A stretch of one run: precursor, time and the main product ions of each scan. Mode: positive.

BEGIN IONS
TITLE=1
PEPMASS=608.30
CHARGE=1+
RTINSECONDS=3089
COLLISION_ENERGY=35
474.33 15
547.25 166
548.25 999
549.32 83
575.61 12
576.23 51
579.39 12
580.38 23
END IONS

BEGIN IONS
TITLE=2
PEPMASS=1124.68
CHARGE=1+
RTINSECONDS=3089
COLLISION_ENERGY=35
863.50 10
864.54 14
899.43 19
912.67 11
949.27 12
994.81 17
995.65 52
1038.65 30
1062.62 22
1065.85 90
1066.59 999
1067.51 18
1096.64 40
1106.60 298
END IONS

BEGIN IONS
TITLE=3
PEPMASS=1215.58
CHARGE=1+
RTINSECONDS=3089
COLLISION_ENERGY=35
788.35 446
836.30 293
1065.78 413
1123.48 421
1196.74 999
END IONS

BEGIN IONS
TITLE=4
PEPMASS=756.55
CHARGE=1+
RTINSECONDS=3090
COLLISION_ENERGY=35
317.34 651
493.91 165
496.37 429
500.27 999
501.07 631
502.20 568
531.51 169
548.32 336
599.45 225
601.23 913
616.35 186
641.52 206
710.42 565
740.74 505
END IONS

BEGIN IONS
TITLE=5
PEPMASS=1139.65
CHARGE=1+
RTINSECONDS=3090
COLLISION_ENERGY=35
879.42 12
914.51 13
1010.57 46
1053.52 31
1081.55 999
1082.54 23
1111.53 27
1121.64 394
END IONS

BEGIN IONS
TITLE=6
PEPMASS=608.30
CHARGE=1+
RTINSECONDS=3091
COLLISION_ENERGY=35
474.31 16
516.24 15
548.22 999
549.26 92
576.37 55
579.34 13
580.25 22
END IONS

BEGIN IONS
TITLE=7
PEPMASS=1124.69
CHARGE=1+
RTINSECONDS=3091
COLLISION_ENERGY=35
864.50 13
995.60 61
1038.63 35
1062.60 14
1066.55 999
1067.61 13
1096.56 37
1106.04 23
1106.65 239
END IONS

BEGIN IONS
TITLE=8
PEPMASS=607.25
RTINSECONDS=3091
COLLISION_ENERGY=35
473.18 17
515.24 11
547.30 999
548.28 101
575.28 58
578.24 10
579.32 23
END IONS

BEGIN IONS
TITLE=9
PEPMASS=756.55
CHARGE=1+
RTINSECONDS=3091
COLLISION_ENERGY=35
317.15 443
478.38 464
496.24 730
500.27 961
501.20 731
553.45 434
575.21 331
599.38 662
600.83 435
601.59 999
662.97 326
685.30 184
739.49 364
740.50 349
END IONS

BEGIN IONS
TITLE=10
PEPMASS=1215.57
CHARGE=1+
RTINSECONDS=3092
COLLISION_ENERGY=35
472.49 304
607.37 98
749.29 137
831.01 999
937.48 115
1171.88 179
END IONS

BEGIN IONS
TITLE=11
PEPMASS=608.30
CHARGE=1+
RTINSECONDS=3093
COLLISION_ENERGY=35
474.29 11
516.24 12
547.46 247
548.32 999
549.31 95
575.41 12
576.26 54
579.27 12
580.30 27
END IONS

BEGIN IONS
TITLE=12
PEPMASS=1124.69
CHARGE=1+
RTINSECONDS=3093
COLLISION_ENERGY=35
864.42 20
899.61 15
949.70 14
994.72 16
995.59 81
1022.64 13
1038.64 44
1062.69 12
1065.99 164
1066.63 999
1067.72 15
1096.68 46
1106.65 297
END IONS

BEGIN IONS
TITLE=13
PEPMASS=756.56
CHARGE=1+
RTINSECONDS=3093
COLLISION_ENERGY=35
410.41 224
434.21 386
478.67 402
500.23 728
502.48 659
518.51 385
558.91 670
568.09 441
600.65 264
601.29 999
615.42 400
709.73 674
710.63 429
738.63 813
END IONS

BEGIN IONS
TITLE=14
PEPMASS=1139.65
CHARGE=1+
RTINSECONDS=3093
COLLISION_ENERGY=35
914.52 18
1010.64 34
1053.56 36
1081.57 999
1082.54 16
1111.54 27
1121.55 381
END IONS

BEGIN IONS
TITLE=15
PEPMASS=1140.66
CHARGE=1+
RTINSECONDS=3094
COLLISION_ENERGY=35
1011.49 30
1054.66 43
1082.53 999
1083.48 15
1112.59 30
1122.56 384
END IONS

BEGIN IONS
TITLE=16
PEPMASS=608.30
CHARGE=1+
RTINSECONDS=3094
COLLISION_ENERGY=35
462.29 15
474.23 17
516.21 15
547.45 177
548.33 999
549.27 87
576.27 65
579.22 11
580.29 33
END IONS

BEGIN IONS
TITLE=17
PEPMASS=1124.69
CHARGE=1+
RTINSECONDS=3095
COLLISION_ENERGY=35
864.47 24
882.53 12
949.64 10
994.31 15
995.56 69
1037.99 11
1038.67 29
1062.71 17
1065.50 83
1066.59 999
1067.64 13
1096.65 37
1106.57 254
END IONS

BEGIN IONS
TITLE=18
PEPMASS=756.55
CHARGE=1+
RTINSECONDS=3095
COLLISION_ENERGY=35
317.22 465
434.26 236
478.07 358
496.41 439
500.34 758
518.09 335
584.47 316
599.40 408
601.46 999
615.67 182
622.18 260
739.81 323
740.57 410
756.23 199
END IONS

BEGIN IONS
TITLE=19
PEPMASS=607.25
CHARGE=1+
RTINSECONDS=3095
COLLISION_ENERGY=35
461.35 11
473.23 14
515.23 17
547.28 999
548.35 106
575.28 56
578.21 13
579.28 21
END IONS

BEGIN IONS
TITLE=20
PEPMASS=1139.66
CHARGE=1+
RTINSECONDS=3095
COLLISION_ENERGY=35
879.33 10
914.52 13
1010.50 33
1053.53 29
1081.56 999
1082.52 18
1111.51 28
1121.57 399
END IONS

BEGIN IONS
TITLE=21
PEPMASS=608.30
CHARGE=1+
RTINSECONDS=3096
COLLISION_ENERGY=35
396.26 11
461.45 10
474.44 22
516.20 19
547.50 160
548.32 999
549.25 102
576.25 65
579.34 12
580.37 21
END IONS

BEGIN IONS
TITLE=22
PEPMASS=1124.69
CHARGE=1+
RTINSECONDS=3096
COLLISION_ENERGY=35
864.47 21
995.65 69
1038.46 48
1062.77 15
1066.48 999
1067.65 17
1096.61 34
1106.58 236
END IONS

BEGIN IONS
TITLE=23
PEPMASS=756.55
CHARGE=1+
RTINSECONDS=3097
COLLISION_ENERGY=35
434.71 215
442.55 201
478.33 438
496.15 641
500.32 695
501.32 543
522.32 151
599.36 299
600.32 341
601.55 999
609.10 277
738.22 174
739.49 309
740.29 249
END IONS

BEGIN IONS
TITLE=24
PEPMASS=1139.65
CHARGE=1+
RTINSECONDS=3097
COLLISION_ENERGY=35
879.44 11
914.56 13
1010.49 45
1053.62 38
1081.56 999
1082.59 21
1111.62 26
1121.59 402
1122.47 11
END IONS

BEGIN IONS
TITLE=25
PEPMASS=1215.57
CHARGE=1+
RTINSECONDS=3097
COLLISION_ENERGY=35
661.45 242
829.51 489
921.75 227
937.23 197
1003.64 999
1123.73 351
END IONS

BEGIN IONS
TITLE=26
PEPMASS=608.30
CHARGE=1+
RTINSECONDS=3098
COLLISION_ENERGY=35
474.24 17
516.18 12
547.48 223
548.28 999
549.22 97
576.24 65
577.17 10
579.38 15
580.41 21
END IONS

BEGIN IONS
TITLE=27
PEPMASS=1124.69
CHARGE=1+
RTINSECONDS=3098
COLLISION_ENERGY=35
863.62 15
864.56 20
899.60 15
994.57 36
995.55 80
1037.69 18
1038.65 38
1062.72 14
1065.62 425
1066.60 999
1095.75 18
1096.67 34
1105.65 78
1106.63 255
END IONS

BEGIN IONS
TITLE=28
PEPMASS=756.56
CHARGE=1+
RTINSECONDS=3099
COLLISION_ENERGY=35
317.47 509
397.84 235
478.47 981
482.72 384
496.26 719
500.28 348
501.59 304
599.21 230
601.45 999
662.61 367
696.45 381
710.42 264
738.22 208
739.43 398
END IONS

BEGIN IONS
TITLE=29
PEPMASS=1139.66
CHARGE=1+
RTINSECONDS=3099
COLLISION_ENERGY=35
914.43 15
1010.56 45
1053.48 33
1081.53 999
1082.49 32
1111.52 25
1121.57 390
1122.66 10
END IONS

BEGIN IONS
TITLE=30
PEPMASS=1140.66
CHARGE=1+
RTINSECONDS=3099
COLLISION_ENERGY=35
915.49 12
1011.56 36
1054.50 30
1078.49 10
1082.49 999
1083.44 13
1112.65 25
1122.52 404
END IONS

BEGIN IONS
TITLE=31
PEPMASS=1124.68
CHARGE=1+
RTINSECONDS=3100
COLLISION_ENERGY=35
864.44 29
882.47 12
899.44 15
949.64 11
994.64 12
995.56 75
1038.54 54
1062.53 15
1065.96 190
1066.63 999
1067.77 11
1096.69 53
1106.61 290
END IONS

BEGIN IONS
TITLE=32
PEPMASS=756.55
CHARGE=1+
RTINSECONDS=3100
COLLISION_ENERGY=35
369.17 225
426.23 359
478.21 622
496.44 999
500.65 639
520.55 238
599.43 259
601.47 535
627.89 374
628.54 297
706.53 280
712.35 296
739.86 606
740.61 230
END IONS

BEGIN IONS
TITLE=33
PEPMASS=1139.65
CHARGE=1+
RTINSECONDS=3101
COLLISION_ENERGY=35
914.44 12
1010.57 41
1053.56 34
1081.57 999
1082.53 12
1111.56 23
1121.58 350
END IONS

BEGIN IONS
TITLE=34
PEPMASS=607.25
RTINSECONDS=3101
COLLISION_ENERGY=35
395.15 17
461.29 12
473.30 15
515.30 13
547.27 999
548.25 103
575.24 59
578.37 12
579.24 23
END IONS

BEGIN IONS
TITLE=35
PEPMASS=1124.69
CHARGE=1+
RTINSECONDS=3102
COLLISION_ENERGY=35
864.60 18
899.58 12
949.56 12
995.54 65
1038.60 36
1062.65 17
1066.54 999
1067.59 33
1096.60 30
1106.60 248
END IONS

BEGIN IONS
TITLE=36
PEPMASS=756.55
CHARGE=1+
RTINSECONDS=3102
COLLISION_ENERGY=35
396.40 169
478.47 411
496.47 429
500.23 575
502.12 554
518.27 262
599.47 999
600.53 173
601.34 360
664.40 240
737.69 277
739.34 371
740.61 559
747.56 340
END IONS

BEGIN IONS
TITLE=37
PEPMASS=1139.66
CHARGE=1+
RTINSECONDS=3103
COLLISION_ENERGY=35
914.41 12
1010.59 51
1053.66 33
1081.56 999
1082.55 21
1111.56 24
1121.60 364
END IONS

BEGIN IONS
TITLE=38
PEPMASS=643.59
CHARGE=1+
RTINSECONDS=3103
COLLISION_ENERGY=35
430.27 30
431.19 129
432.26 45
450.17 87
478.15 268
479.43 32
493.49 34
504.07 56
519.42 40
550.49 36
584.51 30
613.17 27
625.31 999
626.33 78
END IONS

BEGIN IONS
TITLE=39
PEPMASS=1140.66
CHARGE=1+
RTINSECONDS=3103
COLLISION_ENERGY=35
880.55 12
915.48 12
1011.49 58
1054.46 40
1081.96 201
1082.60 999
1083.53 18
1112.56 28
1122.57 483
END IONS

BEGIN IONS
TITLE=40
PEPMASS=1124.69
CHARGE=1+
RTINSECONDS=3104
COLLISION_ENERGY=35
864.61 17
899.53 11
949.52 14
994.88 16
995.63 59
1038.60 35
1062.62 14
1066.55 999
1067.59 21
1096.76 28
1106.61 259
END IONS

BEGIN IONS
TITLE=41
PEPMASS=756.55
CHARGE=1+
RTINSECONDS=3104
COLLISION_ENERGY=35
317.32 344
423.28 291
476.52 263
478.45 363
496.39 673
500.22 479
501.33 592
511.42 327
518.37 265
599.23 386
601.30 930
629.40 381
739.70 382
740.57 999
END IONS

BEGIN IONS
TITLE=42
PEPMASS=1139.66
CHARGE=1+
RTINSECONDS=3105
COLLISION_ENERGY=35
914.48 17
1010.51 35
1037.63 10
1053.61 34
1081.57 999
1082.70 21
1111.65 29
1121.60 366
END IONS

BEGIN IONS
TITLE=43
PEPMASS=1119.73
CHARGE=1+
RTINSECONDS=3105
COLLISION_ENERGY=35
379.25 335
576.37 426
745.64 630
850.78 368
962.62 433
978.33 360
1061.80 492
1063.74 999
1073.28 449
1089.59 476
1091.69 690
1092.62 491
1099.29 397
1101.89 688
END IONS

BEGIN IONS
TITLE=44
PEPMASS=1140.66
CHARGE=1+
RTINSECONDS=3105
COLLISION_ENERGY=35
1011.52 34
1054.49 28
1082.53 999
1083.61 12
1112.69 28
1122.63 395
END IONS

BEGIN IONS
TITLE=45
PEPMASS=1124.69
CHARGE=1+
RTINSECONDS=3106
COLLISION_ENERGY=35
864.45 23
899.54 18
949.52 14
995.57 72
1038.01 11
1038.75 39
1062.60 21
1066.51 999
1067.65 27
1096.60 36
1106.60 242
END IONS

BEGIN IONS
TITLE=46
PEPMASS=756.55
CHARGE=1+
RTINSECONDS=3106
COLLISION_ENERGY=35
321.33 286
478.18 537
496.30 651
500.38 370
502.15 354
518.56 334
555.24 999
598.44 414
599.48 360
601.50 773
615.22 401
724.81 563
729.74 482
740.56 807
END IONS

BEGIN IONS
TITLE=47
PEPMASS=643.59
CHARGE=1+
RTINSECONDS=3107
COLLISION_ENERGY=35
254.41 52
261.40 64
413.28 112
430.44 121
431.19 222
450.27 67
472.24 76
478.16 392
594.99 85
599.36 101
615.26 52
625.25 999
626.50 170
627.61 81
END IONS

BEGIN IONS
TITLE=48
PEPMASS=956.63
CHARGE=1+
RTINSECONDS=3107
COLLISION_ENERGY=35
282.26 197
459.27 114
619.35 583
631.48 148
676.43 175
829.58 999
837.43 89
852.55 245
857.27 213
938.11 138
939.18 138
END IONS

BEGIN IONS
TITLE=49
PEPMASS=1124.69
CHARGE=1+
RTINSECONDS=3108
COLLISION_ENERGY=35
864.52 16
899.53 13
949.50 16
994.73 12
995.69 69
1038.64 29
1062.67 17
1066.55 999
1067.68 16
1096.78 32
1106.62 259
END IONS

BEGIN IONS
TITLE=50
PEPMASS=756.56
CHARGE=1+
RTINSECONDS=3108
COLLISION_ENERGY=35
295.21 232
304.48 276
419.03 238
478.41 388
496.40 407
500.33 553
501.35 369
573.49 347
599.40 654
600.57 263
601.45 497
739.27 417
740.02 422
740.72 999
END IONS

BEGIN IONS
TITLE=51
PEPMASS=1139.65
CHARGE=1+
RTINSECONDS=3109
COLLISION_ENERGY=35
879.48 11
914.60 17
1010.45 43
1053.62 37
1081.59 999
1082.65 29
1111.65 35
1121.57 391
1122.59 15
END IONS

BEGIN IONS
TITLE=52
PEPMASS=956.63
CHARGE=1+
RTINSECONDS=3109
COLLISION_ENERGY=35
541.56 999
565.23 671
608.45 277
677.45 278
678.50 253
700.28 389
744.35 656
754.76 640
801.23 184
866.66 155
867.56 333
910.66 211
938.73 483
END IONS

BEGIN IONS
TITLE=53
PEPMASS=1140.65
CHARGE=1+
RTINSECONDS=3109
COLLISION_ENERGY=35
880.40 14
1011.40 51
1054.59 30
1081.76 178
1082.59 999
1083.45 21
1112.50 28
1122.54 435
END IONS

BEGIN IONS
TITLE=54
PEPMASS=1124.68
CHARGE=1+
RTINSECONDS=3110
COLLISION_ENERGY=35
864.51 19
899.43 12
949.59 14
994.88 18
995.58 52
1038.63 28
1062.68 14
1066.52 999
1067.44 12
1096.61 21
1106.60 253
END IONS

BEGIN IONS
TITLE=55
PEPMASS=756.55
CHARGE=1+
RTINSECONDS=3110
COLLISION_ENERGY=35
419.15 378
478.35 369
496.28 279
500.33 999
501.56 411
520.42 537
555.37 420
599.57 499
601.53 477
615.67 647
710.16 358
722.47 256
739.42 249
740.60 713
END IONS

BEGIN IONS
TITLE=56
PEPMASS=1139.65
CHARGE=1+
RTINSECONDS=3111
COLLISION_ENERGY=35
914.50 11
1010.52 40
1053.56 25
1081.54 999
1082.51 12
1111.72 23
1121.59 366
END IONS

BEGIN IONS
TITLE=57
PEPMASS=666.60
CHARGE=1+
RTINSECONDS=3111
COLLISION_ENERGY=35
215.42 137
217.08 100
288.87 696
360.71 268
432.72 111
500.33 141
501.17 84
504.17 146
505.14 81
530.08 77
574.75 118
577.01 287
648.83 999
656.92 100
END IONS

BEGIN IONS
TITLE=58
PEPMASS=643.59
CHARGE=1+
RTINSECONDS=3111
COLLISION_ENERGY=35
268.06 58
305.10 63
337.30 71
429.83 103
431.17 242
449.23 70
478.12 335
479.09 71
489.36 58
586.53 114
598.96 53
615.35 111
625.27 999
626.17 113
END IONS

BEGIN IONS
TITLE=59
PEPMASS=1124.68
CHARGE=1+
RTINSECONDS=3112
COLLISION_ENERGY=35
864.47 22
899.48 15
949.60 18
994.49 18
995.64 75
1037.84 11
1038.70 36
1062.76 14
1065.74 199
1066.61 999
1067.53 20
1096.54 41
1106.02 65
1106.67 220
END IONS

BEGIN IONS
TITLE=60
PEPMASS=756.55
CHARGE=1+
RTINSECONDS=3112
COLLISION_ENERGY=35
425.47 236
435.06 257
470.46 317
476.39 284
478.57 394
496.39 555
500.46 436
573.47 231
599.35 590
600.66 458
601.54 999
605.37 294
709.50 537
740.41 675
END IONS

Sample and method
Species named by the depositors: Spinacia oleracea
Instrument: LTQ-FT (Thermo Fisher Scientific)
This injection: organism: Spinacia oleracea; tissue: leaf; cultivar: Wasesaradaakari
Title: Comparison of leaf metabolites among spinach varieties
